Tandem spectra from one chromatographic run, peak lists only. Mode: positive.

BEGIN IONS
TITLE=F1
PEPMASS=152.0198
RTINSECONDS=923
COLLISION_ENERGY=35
88.1256 100
140.1758 92
134.0387 48
111.0573 39
107.0753 31
142.9261 27
136.0854 20
110.0735 19
135.1518 19
108.1250 9
125.0980 7
144.1255 4
94.0968 3
92.0405 3
132.1727 2
END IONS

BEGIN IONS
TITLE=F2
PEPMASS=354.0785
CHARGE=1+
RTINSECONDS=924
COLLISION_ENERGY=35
224.9704 100
207.9485 11
279.0603 10
177.0351 9
130.1532 3
END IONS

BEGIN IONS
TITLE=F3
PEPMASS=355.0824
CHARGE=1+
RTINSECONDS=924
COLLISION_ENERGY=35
224.9541 100
226.0013 78
207.9651 12
280.0551 11
209.0190 8
177.1748 8
279.0499 7
178.1706 5
130.1360 4
337.0167 4
END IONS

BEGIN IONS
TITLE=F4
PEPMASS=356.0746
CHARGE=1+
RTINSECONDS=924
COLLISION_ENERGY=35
226.9482 100
225.9969 35
224.9977 29
209.9566 11
281.0479 10
177.0721 6
130.1405 5
279.9764 5
179.1419 4
209.0035 4
208.0102 4
338.0281 3
178.1376 2
END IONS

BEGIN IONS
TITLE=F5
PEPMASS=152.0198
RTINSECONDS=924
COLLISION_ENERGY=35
111.0854 100
134.0990 79
124.1311 62
143.1527 44
136.0274 35
134.9657 31
106.0687 20
128.9955 13
125.0566 10
90.1100 8
95.0159 7
89.0572 6
108.9903 5
120.1316 5
93.0109 4
72.0408 3
132.1263 3
END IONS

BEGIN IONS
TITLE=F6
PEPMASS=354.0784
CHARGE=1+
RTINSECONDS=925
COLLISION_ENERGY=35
225.0003 100
207.9973 11
279.0778 10
177.0066 6
130.1293 3
336.0989 2
END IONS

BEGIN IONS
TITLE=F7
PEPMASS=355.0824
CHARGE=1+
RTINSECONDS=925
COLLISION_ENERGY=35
225.0240 100
226.0170 85
208.0084 12
280.0870 11
208.9513 10
177.0795 9
178.0589 6
279.0339 5
130.0489 4
337.0918 3
131.1671 2
END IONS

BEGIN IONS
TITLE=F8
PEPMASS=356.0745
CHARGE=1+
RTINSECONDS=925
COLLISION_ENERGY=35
227.0450 100
226.1203 30
225.0627 23
281.0712 11
210.0483 11
177.0486 6
130.0791 4
179.0548 4
209.1175 3
280.0215 3
207.9819 3
338.0990 3
END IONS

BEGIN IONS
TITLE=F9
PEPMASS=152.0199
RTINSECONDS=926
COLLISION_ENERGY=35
140.0674 100
134.1017 73
124.1043 41
135.0696 30
136.0381 29
106.1198 28
108.1148 27
143.0653 24
96.1183 10
95.0649 6
89.1050 5
94.0778 5
119.0609 4
63.0613 4
120.1207 4
116.9513 2
END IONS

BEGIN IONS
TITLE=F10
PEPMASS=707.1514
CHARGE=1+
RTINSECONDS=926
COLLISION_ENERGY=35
354.0475 100
225.0554 8
689.2031 3
279.1145 2
END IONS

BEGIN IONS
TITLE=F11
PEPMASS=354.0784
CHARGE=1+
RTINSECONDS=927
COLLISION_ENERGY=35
224.9779 100
207.9419 11
278.9950 10
177.1210 8
130.0681 3
END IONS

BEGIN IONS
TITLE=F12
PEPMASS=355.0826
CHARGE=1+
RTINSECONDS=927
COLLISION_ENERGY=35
225.0610 100
226.0445 85
280.0583 14
207.9694 12
209.0465 11
177.0363 8
279.0975 7
178.0354 6
130.0919 4
337.1372 3
END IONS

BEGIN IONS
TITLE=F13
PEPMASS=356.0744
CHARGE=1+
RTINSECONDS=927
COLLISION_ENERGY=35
227.0582 100
226.0990 41
225.0414 30
281.1021 12
209.9171 12
177.0392 6
179.1159 5
280.0501 4
130.0850 4
207.9804 4
209.0077 3
178.2199 3
338.1259 3
END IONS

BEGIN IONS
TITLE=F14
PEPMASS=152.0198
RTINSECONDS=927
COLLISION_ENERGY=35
131.0353 100
88.0524 74
140.1595 68
134.0657 32
111.0153 27
110.0275 25
124.0829 24
143.1376 19
136.0710 19
135.0496 16
108.0361 12
96.0025 7
125.1509 4
95.1098 3
END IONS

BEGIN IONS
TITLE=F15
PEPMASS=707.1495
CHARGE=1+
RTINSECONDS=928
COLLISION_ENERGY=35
354.1174 100
225.0907 14
689.1964 5
278.9358 3
494.4440 2
END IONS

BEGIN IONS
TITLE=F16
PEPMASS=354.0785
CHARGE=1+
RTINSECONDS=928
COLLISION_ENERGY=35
224.9606 100
208.0122 11
278.9864 9
177.0754 7
130.0792 3
END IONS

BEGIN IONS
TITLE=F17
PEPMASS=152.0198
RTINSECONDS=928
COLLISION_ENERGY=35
131.0368 100
88.0957 52
134.1519 24
142.9779 20
111.1373 16
124.0994 14
136.1345 7
91.9597 4
109.1360 3
129.1257 3
135.0701 2
END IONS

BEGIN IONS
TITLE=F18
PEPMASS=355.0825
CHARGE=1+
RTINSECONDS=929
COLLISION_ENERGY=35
226.0354 100
225.0178 78
280.0548 11
207.9701 11
208.9464 11
177.0855 8
178.1125 7
279.0751 5
130.0503 4
337.0807 3
END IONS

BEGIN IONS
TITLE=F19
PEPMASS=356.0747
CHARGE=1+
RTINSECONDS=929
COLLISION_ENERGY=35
227.0302 100
226.1234 32
225.0817 24
209.9791 11
281.0795 9
177.0543 6
130.1436 4
209.0999 4
280.0138 3
207.9601 3
179.1254 3
338.0804 2
END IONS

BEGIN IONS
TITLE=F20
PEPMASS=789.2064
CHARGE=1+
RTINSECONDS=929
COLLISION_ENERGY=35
303.1091 100
465.1819 90
626.8413 70
656.6153 16
591.4183 15
755.6370 15
545.4274 14
745.4266 12
446.9460 9
327.1993 8
373.2166 8
489.0493 8
387.0552 8
771.2250 7
368.9259 7
752.0656 7
496.2469 6
566.3991 6
687.0447 6
456.4255 5
650.1826 5
669.1298 4
END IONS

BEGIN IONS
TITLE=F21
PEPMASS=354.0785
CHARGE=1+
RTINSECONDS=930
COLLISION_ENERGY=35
225.0962 100
207.9554 12
279.0983 11
177.0187 7
130.1351 3
336.0876 2
END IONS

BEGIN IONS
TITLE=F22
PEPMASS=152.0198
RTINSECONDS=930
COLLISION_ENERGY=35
139.9861 100
134.0257 36
142.9206 32
124.1511 28
135.9818 24
107.0996 23
111.1039 18
135.0716 9
129.0573 8
109.0706 5
107.9131 5
125.0992 5
95.1330 4
128.0259 4
85.0923 3
END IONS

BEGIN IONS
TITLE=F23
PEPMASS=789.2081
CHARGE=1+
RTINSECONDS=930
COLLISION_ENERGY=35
465.1288 100
626.8287 80
303.1479 37
769.8760 15
657.2254 8
770.7546 8
756.8763 7
744.0169 6
591.2209 6
650.1136 5
447.0676 5
595.3065 5
753.1858 4
609.2023 4
573.2637 4
769.1098 4
761.7272 3
621.3663 3
703.3632 3
771.4079 3
594.1022 3
661.1199 2
END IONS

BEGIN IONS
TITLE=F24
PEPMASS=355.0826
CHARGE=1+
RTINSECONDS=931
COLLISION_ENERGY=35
225.9911 100
225.0029 90
280.0793 14
209.0713 13
207.9844 12
177.0498 9
178.0656 6
278.9885 5
337.0994 5
130.1133 3
262.1310 2
131.1667 2
END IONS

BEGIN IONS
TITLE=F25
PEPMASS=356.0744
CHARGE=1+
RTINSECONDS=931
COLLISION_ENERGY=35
227.0351 100
226.1050 75
225.0506 53
281.1199 13
209.9654 12
177.1056 8
209.0351 7
280.0974 7
207.9950 6
130.0989 5
179.1167 4
338.0616 4
178.0853 4
279.1564 3
337.0901 3
END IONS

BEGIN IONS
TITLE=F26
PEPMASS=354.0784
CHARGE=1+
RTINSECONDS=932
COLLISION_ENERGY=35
224.9985 100
208.0068 12
279.1313 11
177.0543 8
130.0424 4
336.1016 2
END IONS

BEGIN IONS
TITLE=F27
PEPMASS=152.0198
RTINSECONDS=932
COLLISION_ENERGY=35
88.1204 100
139.8872 92
111.1086 44
143.1401 42
124.0878 30
107.1353 29
136.0526 18
96.0596 12
106.0976 11
135.1521 10
89.9886 8
108.0511 6
125.0622 6
109.0552 2
112.1518 2
END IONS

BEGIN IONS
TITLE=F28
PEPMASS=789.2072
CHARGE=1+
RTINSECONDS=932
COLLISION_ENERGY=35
465.0651 100
303.1431 42
626.5423 18
770.2668 16
627.1829 15
609.1998 6
759.7479 4
753.0466 4
752.1470 4
447.1082 4
772.6540 4
327.1052 3
488.9009 3
612.2338 3
515.5746 2
455.2220 2
578.9299 2
END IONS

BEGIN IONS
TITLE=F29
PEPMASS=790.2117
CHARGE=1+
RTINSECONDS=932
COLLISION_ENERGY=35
466.0713 100
465.2081 98
304.2930 92
303.1571 71
628.2117 68
627.4410 55
772.2202 52
754.2247 49
748.4539 46
715.2094 41
776.2113 39
753.0673 38
701.9719 33
749.6440 25
771.2603 25
490.0334 22
773.2184 21
319.1012 19
606.3241 18
464.4486 17
605.5712 16
746.1933 16
END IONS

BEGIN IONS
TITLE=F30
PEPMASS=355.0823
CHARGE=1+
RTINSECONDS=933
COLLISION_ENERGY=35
226.0872 100
224.9922 83
280.0600 14
207.9605 12
209.0533 10
177.0996 9
178.1508 6
279.0904 5
336.9981 5
130.1058 4
267.0334 4
END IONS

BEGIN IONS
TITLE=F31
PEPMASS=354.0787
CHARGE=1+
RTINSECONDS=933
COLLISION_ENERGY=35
225.0097 100
207.8811 11
279.0683 10
177.0750 7
130.1151 3
336.0618 3
END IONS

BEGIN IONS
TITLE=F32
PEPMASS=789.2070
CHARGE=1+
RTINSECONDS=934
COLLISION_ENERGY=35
465.0797 100
303.1712 61
627.0779 49
770.3169 24
626.4617 18
771.2852 10
345.1309 6
489.2706 5
608.5230 4
699.2250 4
712.3944 3
752.7488 3
596.4548 3
771.9395 3
737.6719 3
508.3582 3
683.5195 3
398.9635 3
429.0901 3
637.5059 3
369.1827 3
END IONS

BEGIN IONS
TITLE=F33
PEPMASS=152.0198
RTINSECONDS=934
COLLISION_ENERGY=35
131.0381 100
88.0932 41
123.9784 20
111.0472 16
134.0787 11
136.1736 8
110.0947 7
96.1174 4
132.9168 2
END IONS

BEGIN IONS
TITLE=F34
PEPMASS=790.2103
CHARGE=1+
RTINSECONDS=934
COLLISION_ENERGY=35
628.0276 100
627.1151 71
771.1483 59
772.2091 51
465.9726 41
303.0999 36
758.1341 32
465.0334 23
703.1556 21
689.8665 19
745.6038 16
370.8275 15
614.8101 12
226.2012 10
608.4968 10
610.2933 10
304.3502 9
428.9956 9
345.1425 9
344.1862 8
315.3746 8
502.2004 8
END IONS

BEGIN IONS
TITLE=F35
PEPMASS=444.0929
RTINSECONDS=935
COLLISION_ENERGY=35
314.9575 100
251.0281 56
380.0697 56
369.0059 6
426.0557 4
END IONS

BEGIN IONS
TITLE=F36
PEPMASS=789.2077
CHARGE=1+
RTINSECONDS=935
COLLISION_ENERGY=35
626.9587 100
465.0536 67
770.1999 39
303.1046 32
345.1622 9
771.3062 9
753.2311 7
737.2672 5
398.9456 5
446.9928 4
616.5350 4
668.9432 4
497.9361 4
489.1524 3
638.2482 3
727.4849 3
360.1925 3
656.3960 3
753.9443 3
535.2755 3
644.6133 3
698.4033 3
END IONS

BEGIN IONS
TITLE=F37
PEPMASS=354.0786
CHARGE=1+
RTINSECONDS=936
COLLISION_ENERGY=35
225.0260 100
207.9874 11
279.0249 11
177.0698 8
130.1696 4
336.2247 2
END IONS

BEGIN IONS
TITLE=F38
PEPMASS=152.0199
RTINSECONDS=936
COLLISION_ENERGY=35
140.0355 100
88.0270 70
124.0392 33
134.0369 31
111.0496 24
142.8617 16
136.1017 14
110.0162 13
132.8463 7
135.1091 6
57.0359 4
137.9266 4
90.0394 3
END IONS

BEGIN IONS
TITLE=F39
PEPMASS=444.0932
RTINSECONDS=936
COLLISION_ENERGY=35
314.9570 100
380.0547 54
251.1359 54
369.0718 6
425.9846 5
211.1157 3
END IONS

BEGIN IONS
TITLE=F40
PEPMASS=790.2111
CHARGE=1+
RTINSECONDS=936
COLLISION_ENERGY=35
771.2365 100
628.0850 99
626.9799 93
465.0861 59
726.6999 39
772.7661 31
466.0685 24
492.2169 24
729.9896 24
447.0792 19
400.0591 19
553.2162 18
669.4832 11
729.1056 11
614.2699 10
613.4910 9
718.4265 9
658.4629 8
697.2249 7
293.2467 7
303.0864 7
699.3471 7
END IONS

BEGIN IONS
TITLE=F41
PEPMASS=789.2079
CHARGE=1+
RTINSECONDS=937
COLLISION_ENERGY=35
626.9689 100
465.0421 45
770.2098 39
303.1149 28
771.1153 11
609.1495 6
638.3717 6
612.3794 4
345.1028 3
429.3658 2
488.9946 2
END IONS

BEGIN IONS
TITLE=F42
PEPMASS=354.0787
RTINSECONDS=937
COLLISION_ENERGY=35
224.9999 100
207.9344 12
279.0559 10
177.1291 7
130.1130 3
336.0612 2
END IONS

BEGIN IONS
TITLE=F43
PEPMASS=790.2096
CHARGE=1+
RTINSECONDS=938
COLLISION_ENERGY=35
628.0519 100
466.0186 42
771.0297 40
627.0889 36
771.9672 20
464.9229 19
610.2189 12
303.1463 10
304.1422 9
412.1520 8
754.3008 7
328.1337 7
773.4623 6
231.2234 6
369.2973 6
315.0918 5
747.4009 5
621.4051 5
752.9711 5
489.0929 5
294.8222 4
346.2892 4
END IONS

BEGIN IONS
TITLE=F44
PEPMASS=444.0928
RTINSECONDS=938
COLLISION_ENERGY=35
315.0557 100
251.0279 68
380.0838 61
314.3678 8
369.1301 8
426.2996 4
211.0425 2
END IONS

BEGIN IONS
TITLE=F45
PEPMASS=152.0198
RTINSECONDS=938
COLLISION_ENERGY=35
88.0584 100
124.0027 48
111.1105 37
142.9847 37
133.9762 32
136.1492 29
135.0599 11
96.0791 7
108.1368 5
132.1296 4
149.0079 2
114.1070 2
97.1256 2
END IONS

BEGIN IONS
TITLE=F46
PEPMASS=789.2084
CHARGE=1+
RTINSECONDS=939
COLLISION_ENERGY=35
627.2220 100
770.1928 92
465.0510 82
626.6166 40
303.1686 18
771.1966 12
612.2388 8
638.3326 7
772.1114 6
668.8422 4
611.2420 4
724.6397 4
327.2837 4
546.3406 3
613.4220 3
489.0939 3
726.5784 3
463.8105 2
736.7138 2
END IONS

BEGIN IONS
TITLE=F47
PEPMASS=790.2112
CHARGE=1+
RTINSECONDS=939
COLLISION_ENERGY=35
627.9792 100
771.2167 49
626.9057 30
465.1454 26
466.0185 16
578.1926 14
304.1899 12
303.2452 11
724.5366 9
772.1121 9
454.3419 7
710.3384 7
715.8273 6
615.2735 6
772.8637 6
727.0033 6
754.5731 5
610.0365 5
592.0615 5
665.7473 5
613.2709 5
310.3012 5
END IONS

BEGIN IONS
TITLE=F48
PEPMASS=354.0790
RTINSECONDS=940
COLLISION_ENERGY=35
225.0457 100
207.9397 13
279.0098 11
177.1111 8
336.0292 2
END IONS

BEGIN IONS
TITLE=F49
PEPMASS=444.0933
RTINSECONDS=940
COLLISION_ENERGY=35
315.0642 100
380.0829 61
251.0230 57
314.3689 12
369.0199 8
426.0277 7
END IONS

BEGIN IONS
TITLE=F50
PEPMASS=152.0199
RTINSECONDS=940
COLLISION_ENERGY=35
139.8559 100
88.0412 89
124.1012 38
111.0518 37
134.0774 21
136.1077 17
107.1462 16
110.0876 10
138.1423 5
112.0788 4
67.9987 3
144.9797 3
END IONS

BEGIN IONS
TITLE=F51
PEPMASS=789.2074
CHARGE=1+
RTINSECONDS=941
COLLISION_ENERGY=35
627.0138 100
770.2073 82
464.9948 39
303.1934 16
771.2706 8
612.4720 6
769.4980 5
608.8171 5
447.0971 4
611.7809 4
753.0010 4
638.2312 3
656.3603 2
END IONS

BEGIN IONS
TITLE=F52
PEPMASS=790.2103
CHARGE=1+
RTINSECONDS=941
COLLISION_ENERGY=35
628.0565 100
771.1419 70
465.0833 59
626.9917 55
466.0349 36
303.1601 19
772.1374 15
632.9029 13
752.8976 12
346.3356 11
613.4661 11
768.3394 10
597.3088 9
674.5259 9
615.3429 9
697.7507 8
639.2968 8
610.0919 8
545.7291 5
709.0288 5
608.1855 5
250.9952 5
END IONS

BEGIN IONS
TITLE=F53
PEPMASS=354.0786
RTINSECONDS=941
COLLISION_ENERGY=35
225.0063 100
208.0457 12
279.0560 11
177.0399 8
338.0786 2
END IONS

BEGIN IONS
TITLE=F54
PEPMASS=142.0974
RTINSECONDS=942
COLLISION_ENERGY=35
98.0354 100
114.0787 9
124.1122 3
END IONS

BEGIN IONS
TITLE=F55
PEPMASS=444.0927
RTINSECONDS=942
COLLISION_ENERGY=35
315.1318 100
251.0745 69
380.1137 62
369.0751 9
426.1266 6
313.0664 4
211.0611 3
425.2216 2
END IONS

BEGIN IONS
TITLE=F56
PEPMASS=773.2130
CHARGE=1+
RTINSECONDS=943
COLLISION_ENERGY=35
611.1225 100
449.1434 26
287.1564 12
END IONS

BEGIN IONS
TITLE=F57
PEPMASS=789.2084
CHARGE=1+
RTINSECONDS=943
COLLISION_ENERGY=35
770.1789 100
627.0748 91
464.9951 36
771.3698 20
303.0938 17
690.4572 7
753.3790 7
411.1130 4
612.2175 4
457.2053 2
609.1251 2
559.2462 2
638.4112 2
613.2748 2
637.7017 2
691.3899 2
END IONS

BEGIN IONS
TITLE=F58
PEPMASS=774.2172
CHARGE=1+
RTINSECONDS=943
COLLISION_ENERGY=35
612.0568 100
611.0933 57
449.0422 20
450.0063 13
287.1926 11
288.0969 6
741.6824 4
755.8965 4
303.1727 2
694.3024 2
629.3386 2
END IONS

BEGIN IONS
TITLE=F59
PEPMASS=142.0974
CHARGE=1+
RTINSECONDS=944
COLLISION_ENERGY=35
97.9699 100
114.0690 8
124.0337 2
END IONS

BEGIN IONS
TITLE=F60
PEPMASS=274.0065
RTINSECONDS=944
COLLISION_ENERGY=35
256.1636 100
230.1051 77
227.9891 67
232.9960 51
246.0506 50
203.2214 24
226.9773 21
163.1778 20
202.1652 18
217.2636 17
242.2133 16
258.9178 14
231.8915 12
223.1037 12
225.8387 12
233.8052 11
204.1829 11
144.9500 11
135.0751 11
142.0891 10
201.0725 10
108.9330 10
END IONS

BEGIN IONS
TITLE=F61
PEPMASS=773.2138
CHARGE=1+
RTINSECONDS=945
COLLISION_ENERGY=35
611.1075 100
449.1471 24
287.0811 11
END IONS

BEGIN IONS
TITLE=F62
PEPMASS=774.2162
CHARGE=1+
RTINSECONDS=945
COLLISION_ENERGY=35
611.9794 100
610.9241 76
449.1317 28
450.1868 25
288.1458 8
287.1650 7
756.1733 7
594.1290 3
760.2750 3
616.3685 2
END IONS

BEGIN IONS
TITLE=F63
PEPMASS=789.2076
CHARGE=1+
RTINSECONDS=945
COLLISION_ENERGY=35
627.1904 100
626.5796 37
771.0477 34
770.2356 30
465.0499 17
638.3228 13
303.0383 10
771.6865 10
753.2875 9
647.2015 8
710.2298 7
597.0551 7
576.4693 7
243.9119 6
433.4142 6
709.3077 5
641.5576 5
607.4382 4
608.5217 4
502.2436 4
477.2294 4
683.3579 3
END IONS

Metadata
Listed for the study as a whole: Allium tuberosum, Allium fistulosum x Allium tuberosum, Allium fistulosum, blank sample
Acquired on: LTQ-FT (Thermo Fisher Scientific)
This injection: cultivar: Kinumidori; organism: Allium tuberosum; tissue: leaf
Project: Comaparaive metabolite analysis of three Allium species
